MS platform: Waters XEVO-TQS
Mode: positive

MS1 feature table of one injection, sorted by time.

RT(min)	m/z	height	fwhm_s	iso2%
12.95	834.354	1.2e7	14	-
13.00	612.441	1.1e7	19	-
13.02	570.643	1.1e7	20	-
13.05	90.967	1.2e7	90	-
13.07	90.839	1.2e7	17	-
13.07	798.831	1.0e7	7	-
13.09	90.903	1.2e7	32	-
13.11	334.884	1.1e7	32	-
13.14	761.003	1.2e7	19	-
13.16	760.747	1.2e7	144	-
13.16	761.067	1.1e7	4	-
13.18	401.907	1.2e7	20	-
13.19	834.290	1.1e7	16	-
13.21	536.397	1.2e7	35	-
13.23	90.775	1.1e7	12	-
13.28	570.707	1.1e7	11	-
13.30	542.286	1.2e7	10	-
13.30	335.268	1.0e7	11	-
13.32	402.548	1.2e7	25	-
13.35	761.131	1.1e7	7	-
13.35	612.441	1.0e7	4	-
13.37	91.095	1.2e7	35	-
13.39	90.967	1.2e7	12	-
13.39	268.562	1.1e7	8	-
13.39	536.717	1.0e7	5	-
13.39	570.003	1.0e7	7	-
13.41	516.682	1.0e7	7	-
13.42	542.222	1.0e7	10	-
13.42	181.303	9.6e6	10	-
13.44	761.067	1.1e7	11	-
13.46	487.941	1.2e7	13	-
13.48	90.903	1.1e7	18	-
13.48	536.589	9.7e6	11	-
13.49	335.140	1.1e7	11	-
13.51	612.505	1.1e7	12	-
13.51	612.441	1.0e7	12	-
13.55	750.954	1.2e7	24	-
13.58	335.396	9.8e6	10	-
13.60	140.329	1.1e7	8	-
13.60	751.018	1.0e7	8	-
13.60	750.890	9.8e6	8	-
13.62	335.076	1.2e7	13	-
13.62	516.682	1.1e7	10	-
13.63	139.497	1.1e7	18	-
13.63	751.082	1.0e7	16	-
13.65	760.939	1.2e7	51	-
13.67	346.342	1.0e7	10	-
13.69	180.599	1.1e7	43	-
13.71	335.332	1.0e7	14	-
13.74	570.003	1.0e7	7	-
13.76	709.862	1.0e7	8	-
13.76	761.067	1.0e7	8	-
13.81	834.290	1.2e7	8	-
13.86	760.619	1.1e7	32	-
13.86	750.826	9.8e6	11	-
13.90	335.140	1.0e7	12	-
13.92	140.329	1.2e7	11	-
13.93	516.682	1.1e7	8	-
13.97	335.332	1.1e7	10	-
13.97	387.760	1.1e7	16	-
14.01	139.497	1.1e7	5	-
14.02	460.543	1.2e7	38	-
14.02	751.082	1.0e7	13	-
14.08	535.501	1.1e7	26	-
14.09	542.286	9.8e6	5	-
14.09	402.611	9.8e6	8	-
14.13	760.875	1.2e7	130	-
14.13	334.884	1.1e7	57	-
14.16	181.303	1.1e7	22	-
14.16	687.267	1.0e7	11	-
14.18	140.329	1.1e7	14	-
14.18	90.839	1.0e7	40	-
14.20	401.843	9.9e6	5	-
14.22	334.948	1.1e7	10	-
14.25	760.683	1.2e7	70	-
14.27	180.599	1.1e7	23	-
14.27	750.762	1.1e7	10	-
14.31	834.290	1.2e7	25	-
14.31	402.548	1.2e7	42	-
14.32	460.543	1.1e7	6	-
14.32	335.268	1.1e7	10	-
14.34	326.690	1.0e7	12	-
14.36	612.377	1.1e7	75	-
14.38	90.967	1.2e7	21	-
14.38	535.501	1.1e7	6	-
14.41	335.204	9.8e6	11	-
14.43	306.396	9.4e6	7	-
14.45	402.548	1.1e7	10	-
14.45	268.562	1.1e7	16	-
14.45	750.954	1.0e7	21	-
14.45	335.332	1.0e7	10	-
14.46	91.223	1.2e7	7	-
14.48	335.076	1.0e7	8	-
14.48	488.325	1.0e7	12	-
14.50	536.333	1.0e7	13	-
14.50	460.608	9.8e6	19	-
14.52	267.794	1.1e7	30	-
14.59	535.501	1.1e7	5	-
14.59	487.941	9.6e6	8	-
14.62	687.139	1.1e7	7	-
14.62	834.290	1.1e7	30	-
14.64	335.140	1.1e7	22	-
14.68	306.204	1.0e7	11	-
14.68	335.204	1.0e7	11	-
14.76	335.332	1.0e7	10	-
14.80	326.690	1.1e7	15	-
14.82	90.903	1.0e7	15	-
14.89	687.267	1.1e7	7	-
14.89	268.562	1.0e7	8	-
